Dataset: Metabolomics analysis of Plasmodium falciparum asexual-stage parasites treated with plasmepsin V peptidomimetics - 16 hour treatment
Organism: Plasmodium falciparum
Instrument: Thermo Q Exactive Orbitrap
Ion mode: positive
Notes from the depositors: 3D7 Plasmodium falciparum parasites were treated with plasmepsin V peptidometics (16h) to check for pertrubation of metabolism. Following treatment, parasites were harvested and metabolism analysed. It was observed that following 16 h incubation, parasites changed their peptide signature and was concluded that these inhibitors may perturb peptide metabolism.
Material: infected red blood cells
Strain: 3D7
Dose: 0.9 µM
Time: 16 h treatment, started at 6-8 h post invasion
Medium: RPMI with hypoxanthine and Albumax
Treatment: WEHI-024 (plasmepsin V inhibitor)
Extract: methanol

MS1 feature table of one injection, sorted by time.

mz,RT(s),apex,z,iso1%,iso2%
393.311,451,7.1e4,-,-,-
207.124,451,6.6e4,-,-,-
193.143,451,6.4e4,-,-,-
157.083,451,6.4e4,-,-,-
249.205,451,5.8e4,-,-,-
211.133,451,4.5e4,-,-,-
212.149,451,4.4e4,-,-,-
215.126,451,4.2e4,-,-,-
215.175,451,4.0e4,-,-,-
424.341,451,3.9e4,-,-,-
432.280,451,3.7e4,-,-,-
169.086,451,3.5e4,-,-,-
195.123,452,2.2e5,-,-,-
239.138,452,1.9e5,-,-,-
143.118,452,1.1e5,-,-,-
177.054,452,1.0e5,-,-,-
165.113,452,9.3e4,-,-,-
261.120,452,8.2e4,-,-,-
427.360,452,4.1e4,-,-,-
480.344,452,4.1e4,-,-,-
372.310,452,3.9e4,-,-,-
510.355,452,3.7e4,-,-,-
246.133,452,3.7e4,-,-,-
300.201,452,3.6e4,-,-,-
387.248,453,3.1e5,1,34,-
151.032,453,2.3e5,-,-,-
405.199,453,1.9e5,-,-,-
655.274,453,8.5e4,-,-,-
216.159,453,4.9e4,-,-,-
230.247,454,2.5e5,1,13,-
443.232,455,2.8e5,-,-,-
498.401,456,3.0e5,-,-,-
118.830,456,1.9e5,-,-,-
92.044,456,1.8e5,-,-,-
518.321,457,2.9e5,-,-,-
807.454,457,2.8e5,-,-,-
173.079,457,2.7e5,-,-,-
461.856,457,2.6e5,-,-,-
100.109,457,2.4e5,-,-,-
169.876,457,1.8e5,-,-,-
168.123,457,3.0e5,-,-,-
226.180,458,3.5e5,-,-,-
599.401,458,3.2e5,-,-,-
526.375,458,2.8e5,-,-,-
669.436,459,3.0e5,-,-,-
837.679,459,2.0e5,-,-,-
343.305,459,1.6e5,-,-,-
660.377,459,1.5e5,1,40,-
321.062,460,2.5e5,-,-,-
814.686,460,2.0e5,-,-,-
302.305,460,1.9e5,-,-,-
682.361,460,8.5e4,-,-,-
239.139,460,7.3e4,-,-,-
452.358,461,1.1e5,-,-,-
836.665,461,7.3e4,-,-,-
788.672,461,6.0e4,-,-,-
235.080,462,7.4e4,-,-,-
393.311,462,6.3e4,-,-,-
734.567,462,6.0e4,-,-,-
610.864,463,3.8e5,-,-,-
762.593,463,6.2e4,-,-,-
789.615,463,5.0e4,-,-,-
266.138,464,9.3e4,-,-,-
810.594,464,5.5e4,-,-,-
759.320,464,5.3e4,-,-,-
968.775,465,2.2e5,-,-,-
727.819,465,1.2e5,-,-,-
244.154,465,1.1e5,-,-,-
817.704,465,6.1e4,-,-,-
581.835,465,4.0e4,-,-,-
144.982,466,3.1e5,-,-,-
537.873,466,7.4e4,-,-,-
275.913,466,7.2e4,-,-,-
841.711,466,4.4e4,-,-,-
230.139,466,4.1e4,-,-,-
304.299,467,2.3e5,1,25,-
269.160,467,9.1e4,-,-,-
128.943,467,7.3e4,-,-,-
475.873,467,3.9e4,-,-,-
703.570,467,3.7e4,-,-,-
694.846,468,3.8e5,-,-,-
124.039,468,1.7e5,-,-,-
663.847,468,1.6e5,-,-,-
508.846,468,1.5e5,-,-,-
393.863,468,8.1e4,-,-,-
466.843,468,7.5e4,-,-,-
455.159,468,7.2e4,-,-,-
228.083,468,6.3e4,-,-,-
481.683,468,5.7e4,-,-,-
1189.718,468,5.7e4,-,-,-
1083.750,468,5.1e4,-,-,-
189.123,468,4.9e4,-,-,-
969.778,468,3.9e4,-,-,-
146.980,469,1.6e5,-,-,-
822.792,469,1.3e5,-,-,-
530.829,469,1.2e5,-,-,-
398.884,469,9.3e4,-,-,-
948.764,469,6.5e4,-,-,-
392.286,469,5.9e4,-,-,-
340.340,469,5.5e4,-,-,-
295.165,469,4.9e4,-,-,-
172.086,469,4.8e4,-,-,-
843.301,469,4.6e4,-,-,-
528.854,469,4.4e4,-,-,-
170.140,469,3.8e4,-,-,-
365.204,469,3.7e4,-,-,-
738.811,470,1.7e5,-,-,-
1114.757,470,1.0e5,-,-,-
979.763,470,9.0e4,-,-,-
786.596,470,8.4e4,-,-,-
383.217,470,7.9e4,-,-,-
539.846,470,7.0e4,-,-,-
340.327,470,6.1e4,-,-,-
1125.746,470,4.9e4,-,-,-
453.449,470,4.7e4,-,-,-
218.046,470,4.1e4,-,-,-
134.081,471,7.6e4,-,-,-
495.881,471,5.4e4,-,-,-
1032.750,471,4.5e4,-,-,-
207.124,471,4.2e4,-,-,-
122.081,471,4.0e4,-,-,-
134.060,472,1.4e5,-,-,-
1242.698,472,4.8e4,-,-,-
227.212,472,4.8e4,-,-,-
340.203,472,4.3e4,-,-,-
403.885,472,4.1e4,-,-,-
152.070,472,3.1e5,-,-,-
196.064,472,2.8e5,-,-,-
405.198,472,9.4e4,-,-,-
382.179,472,7.4e4,-,-,-
1158.724,472,7.0e4,-,-,-
885.794,472,6.9e4,-,-,-
698.542,472,4.1e4,-,-,-
570.846,473,3.1e5,-,-,-
778.828,473,2.9e5,-,-,-
486.835,473,1.7e5,-,-,-
176.128,473,7.0e4,-,-,-
592.797,473,6.9e4,-,-,-
276.914,473,4.1e4,-,-,-
958.284,473,3.9e4,-,-,-
705.837,474,1.6e5,-,-,-
811.800,474,1.1e5,-,-,-
1273.702,474,4.0e4,-,-,-
168.065,475,3.6e5,1,5,-
274.934,475,3.1e5,-,-,-
552.810,475,2.1e5,-,-,-
758.819,475,1.9e5,-,-,-
150.055,475,9.7e4,-,-,-
128.963,475,7.8e4,-,-,-
927.284,475,6.1e4,-,-,-
969.272,475,5.5e4,-,-,-
177.055,475,4.3e4,-,-,-
424.863,476,3.1e5,-,-,-
393.165,476,5.9e4,-,-,-
549.868,476,5.2e4,-,-,-
150.026,476,3.8e4,-,-,-
338.341,476,3.6e4,-,-,-
658.773,477,1.3e5,-,-,-
999.774,477,9.9e4,-,-,-
130.966,477,8.6e4,-,-,-
517.865,477,6.4e4,-,-,-
132.964,477,5.5e4,-,-,-
163.075,477,4.8e4,-,-,-
249.205,477,4.6e4,-,-,-
843.800,477,4.6e4,-,-,-
528.888,477,4.1e4,-,-,-
801.812,478,6.7e4,-,-,-
185.042,478,5.6e4,-,-,-
1000.274,478,4.5e4,-,-,-
784.580,478,4.1e4,-,-,-
832.312,478,4.0e4,-,-,-
537.874,479,7.5e4,-,-,-
251.164,479,6.8e4,-,-,-
720.774,479,4.9e4,-,-,-
1116.734,479,4.8e4,-,-,-
163.133,479,3.6e4,-,-,-
782.773,480,5.3e4,-,-,-
194.067,481,2.4e5,-,-,-
957.783,481,1.1e5,-,-,-
169.949,481,6.5e4,-,-,-
1125.745,481,3.6e4,-,-,-
245.186,481,3.5e4,-,-,-
747.829,482,1.5e5,-,-,-
497.338,482,4.3e4,-,-,-
381.878,482,3.7e4,-,-,-
1021.754,483,7.6e4,-,-,-
926.784,484,1.5e5,-,-,-
698.790,484,8.4e4,-,-,-
1262.709,484,5.7e4,-,-,-
969.774,484,4.8e4,-,-,-
842.800,485,2.2e5,-,-,-
208.938,485,1.3e5,-,-,-
103.050,485,7.5e4,-,-,-
1074.734,485,7.2e4,-,-,-
340.191,485,6.9e4,-,-,-
1200.714,485,4.4e4,-,-,-
102.055,485,4.1e4,-,-,-
230.247,486,4.4e4,-,-,-
379.148,486,3.8e4,-,-,-
1231.709,486,3.8e4,-,-,-
